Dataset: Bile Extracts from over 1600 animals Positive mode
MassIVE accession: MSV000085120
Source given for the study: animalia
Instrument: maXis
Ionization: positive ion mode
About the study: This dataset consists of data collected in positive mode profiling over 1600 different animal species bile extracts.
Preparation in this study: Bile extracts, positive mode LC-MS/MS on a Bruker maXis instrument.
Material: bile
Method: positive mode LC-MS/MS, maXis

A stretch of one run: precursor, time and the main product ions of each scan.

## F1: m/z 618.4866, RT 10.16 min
peakList = {616.5602: 409, 615.5760: 275, 557.9949: 360, 540.0043: 765, 477.9999: 332, 456.0010: 245, 415.9507: 200, 415.3032: 190, 296.1309: 188, 234.1110: 200, 226.9505: 427, 217.1393: 634, 216.1332: 1000, 201.1171: 567}

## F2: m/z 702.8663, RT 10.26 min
peakList = {362.9212: 74, 227.9573: 51, 226.9505: 1000, 216.9194: 35, 158.9608: 291}

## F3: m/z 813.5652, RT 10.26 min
peakList = {813.5659: 400, 702.5109: 382, 701.5106: 638, 609.4879: 191, 609.4238: 155, 536.2762: 419, 535.2628: 1000, 534.2629: 271, 336.9242: 233, 327.2293: 251, 270.9761: 297, 226.9504: 272, 200.9517: 527, 158.9661: 146}

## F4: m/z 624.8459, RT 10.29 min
peakList = {623.0436: 309, 622.9689: 55, 622.0317: 1000, 541.0051: 54, 540.0141: 187, 475.9778: 52, 455.9845: 56, 415.9624: 68, 228.9492: 44, 226.9489: 372, 218.9146: 101, 216.9231: 336, 200.9484: 89, 158.9644: 230}

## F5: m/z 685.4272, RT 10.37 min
peakList = {685.4313: 1000, 683.6667: 71, 682.5566: 118, 617.5368: 64, 429.0924: 62, 403.2414: 108, 325.2124: 130, 325.1776: 63, 226.9426: 274, 218.9130: 152, 216.9259: 341, 158.9612: 65, 158.9452: 82, 149.0224: 67}

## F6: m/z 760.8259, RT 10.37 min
peakList = {691.5852: 81, 690.5964: 314, 420.8732: 139, 367.2018: 138, 352.8915: 342, 294.9337: 95, 270.9755: 95, 226.9500: 1000, 218.9178: 121, 217.9233: 88, 216.9247: 421, 200.9499: 142, 184.0731: 111, 158.9651: 257}

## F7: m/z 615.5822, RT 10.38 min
peakList = {615.5732: 1000, 613.5636: 44, 613.4710: 28, 612.6096: 53, 612.4646: 28, 365.1049: 28, 345.2003: 41, 343.2149: 44, 280.9476: 25, 226.9545: 130, 218.9157: 36, 216.9221: 129, 205.0431: 29, 158.9556: 43}

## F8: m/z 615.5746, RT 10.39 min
peakList = {615.5748: 1000, 613.5347: 47, 612.5497: 22, 612.4923: 30, 326.8888: 22, 226.9505: 37, 216.9246: 63, 208.8937: 23, 200.9523: 44, 195.1254: 20, 176.0611: 26, 176.0268: 23, 158.9569: 22, 148.0307: 24}

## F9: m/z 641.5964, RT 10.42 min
peakList = {641.5905: 1000, 639.6002: 42, 639.5366: 87, 639.4500: 57, 403.2665: 52, 373.2191: 32, 336.9298: 35, 301.9935: 33, 283.2718: 68, 226.9533: 138, 216.9086: 39, 200.9489: 107, 176.0664: 37, 158.9610: 48}

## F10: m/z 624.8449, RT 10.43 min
peakList = {623.0255: 178, 622.0234: 1000, 558.0219: 117, 540.0005: 193, 477.9845: 73, 475.9979: 87, 455.9388: 53, 329.9519: 53, 227.9625: 56, 226.9475: 415, 218.9214: 124, 216.9224: 253, 200.9521: 76, 158.9615: 115}

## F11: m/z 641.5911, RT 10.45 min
peakList = {641.5942: 1000, 639.5447: 45, 639.5092: 48, 311.2838: 68, 311.2518: 55, 301.2077: 55, 294.9286: 47, 287.1965: 78, 283.2557: 126, 226.9591: 81, 200.9522: 232, 176.0584: 96, 175.9523: 44, 158.9694: 50}

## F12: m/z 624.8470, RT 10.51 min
peakList = {623.0269: 158, 623.0008: 135, 622.0356: 1000, 621.9133: 63, 540.0087: 125, 477.9871: 74, 475.9820: 61, 415.9074: 56, 393.9726: 87, 226.9500: 403, 218.9275: 57, 216.9224: 302, 200.9532: 109, 158.9608: 155}

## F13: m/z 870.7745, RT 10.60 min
peakList = {801.7032: 79, 800.7445: 72, 734.6086: 71, 733.5681: 81, 430.9191: 125, 362.9278: 166, 294.9411: 111, 270.9603: 89, 260.9513: 84, 227.9543: 84, 226.9497: 1000, 216.9203: 76, 200.9571: 125, 158.9623: 221}

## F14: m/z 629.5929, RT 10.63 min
peakList = {629.5937: 1000, 626.5677: 17, 616.4370: 22, 362.9153: 22, 247.0448: 17, 233.0707: 46, 226.9497: 101, 222.9827: 24, 218.9097: 46, 216.9293: 21, 176.0637: 29, 158.9634: 33, 134.9986: 19, 115.9668: 16}

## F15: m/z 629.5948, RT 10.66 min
peakList = {629.5947: 1000, 627.5710: 49, 616.4700: 41, 503.4389: 32, 367.3790: 42, 357.1455: 28, 294.9414: 55, 270.9903: 34, 226.9500: 213, 222.9537: 27, 216.9220: 41, 175.0386: 30, 158.9598: 95, 134.9990: 31}

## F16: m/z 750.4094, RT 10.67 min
peakList = {750.4020: 71, 713.3875: 66, 712.3855: 269, 711.3844: 484, 711.3112: 115, 710.3807: 524, 709.3784: 1000, 704.5214: 151, 703.5179: 230, 616.5558: 67, 270.9762: 136, 226.9527: 364, 216.9209: 103, 158.9668: 68}

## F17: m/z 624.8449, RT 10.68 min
peakList = {623.0217: 248, 622.0332: 1000, 539.9973: 127, 477.9898: 65, 415.9716: 63, 413.9612: 52, 393.9727: 69, 226.9490: 374, 218.9247: 92, 216.9252: 199, 216.8975: 60, 204.9762: 55, 200.9481: 130, 158.9615: 176}

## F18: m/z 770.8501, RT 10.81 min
peakList = {727.4818: 44, 705.6142: 155, 705.5565: 53, 704.6120: 464, 704.4617: 43, 703.5160: 30, 498.8994: 30, 430.9118: 60, 362.9279: 109, 294.9354: 57, 228.9492: 35, 227.9491: 55, 226.9511: 1000, 158.9625: 146}

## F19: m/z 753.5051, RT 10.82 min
peakList = {711.4039: 52, 709.3680: 64, 686.5894: 58, 686.5138: 167, 685.5203: 421, 685.3517: 50, 405.2661: 51, 404.2535: 191, 404.1974: 49, 403.2581: 530, 328.2257: 226, 327.2231: 1000, 226.9527: 121, 216.9158: 85}

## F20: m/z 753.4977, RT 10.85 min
peakList = {751.5422: 44, 710.3739: 39, 687.5250: 45, 686.5071: 128, 686.4570: 38, 685.5198: 381, 404.2326: 91, 403.2579: 483, 329.2313: 71, 328.2257: 193, 327.2233: 1000, 327.1495: 53, 270.9708: 41, 226.9392: 40}

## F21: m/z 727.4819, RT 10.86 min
peakList = {727.4840: 1000, 686.4406: 61, 685.4318: 111, 661.4943: 62, 660.4979: 150, 659.5020: 184, 659.4592: 179, 444.2690: 56, 404.2612: 198, 403.2544: 678, 327.2250: 65, 302.2097: 192, 301.2098: 641, 200.9509: 67}

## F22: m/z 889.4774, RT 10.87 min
peakList = {822.4903: 95, 822.4303: 94, 821.4874: 242, 753.4760: 103, 686.5237: 468, 685.5051: 734, 422.2388: 89, 404.2701: 74, 403.2607: 265, 362.8950: 68, 328.2266: 240, 327.2265: 1000, 226.9487: 235, 158.9695: 71}

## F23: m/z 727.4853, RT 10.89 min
peakList = {727.4846: 1000, 686.4538: 62, 685.4423: 132, 661.5314: 45, 660.5256: 89, 660.4798: 42, 659.5021: 218, 659.4791: 243, 404.2612: 124, 403.2572: 484, 302.2016: 73, 301.2127: 691, 301.1324: 48, 226.9539: 103}

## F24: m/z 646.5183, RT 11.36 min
peakList = {644.5927: 99, 643.6008: 193, 631.5073: 63, 630.5049: 45, 429.3755: 49, 424.3417: 33, 234.1363: 47, 233.1391: 107, 232.1339: 1000, 226.9432: 78, 205.1075: 38, 204.0973: 157, 158.9640: 43, 120.9799: 44}

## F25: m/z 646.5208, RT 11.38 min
peakList = {644.6255: 63, 644.5754: 50, 643.6082: 102, 631.4915: 39, 630.4982: 49, 630.4551: 39, 233.1373: 105, 232.1333: 1000, 226.9514: 69, 205.1024: 36, 204.0990: 138, 189.0818: 33, 165.0856: 45}

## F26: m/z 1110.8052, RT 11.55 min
peakList = {770.8572: 132, 702.8612: 111, 634.8780: 210, 566.8923: 154, 498.9007: 366, 498.8419: 73, 431.9102: 83, 430.9126: 509, 430.8287: 78, 362.9236: 399, 362.8845: 125, 294.9407: 131, 226.9510: 1000, 158.9664: 69}

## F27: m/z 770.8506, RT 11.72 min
peakList = {430.9153: 63, 362.9242: 134, 294.9361: 69, 227.9500: 44, 226.9502: 1000, 158.9628: 124}

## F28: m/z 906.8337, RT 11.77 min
peakList = {566.8875: 34, 498.9025: 94, 430.9127: 232, 362.9234: 286, 362.8621: 38, 294.9363: 147, 227.9509: 39, 226.9514: 1000, 226.8963: 35, 158.9632: 82}

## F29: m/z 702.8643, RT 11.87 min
peakList = {362.9200: 102, 294.9380: 47, 228.9533: 30, 226.9504: 1000, 158.9635: 301}

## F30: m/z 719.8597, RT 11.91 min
peakList = {717.5626: 59, 430.9108: 62, 362.9219: 59, 312.0474: 109, 311.9313: 59, 244.9752: 77, 243.9367: 205, 226.9510: 1000, 226.8884: 58, 176.0705: 88, 175.0339: 83, 158.9651: 359, 158.8806: 55, 135.0065: 58}
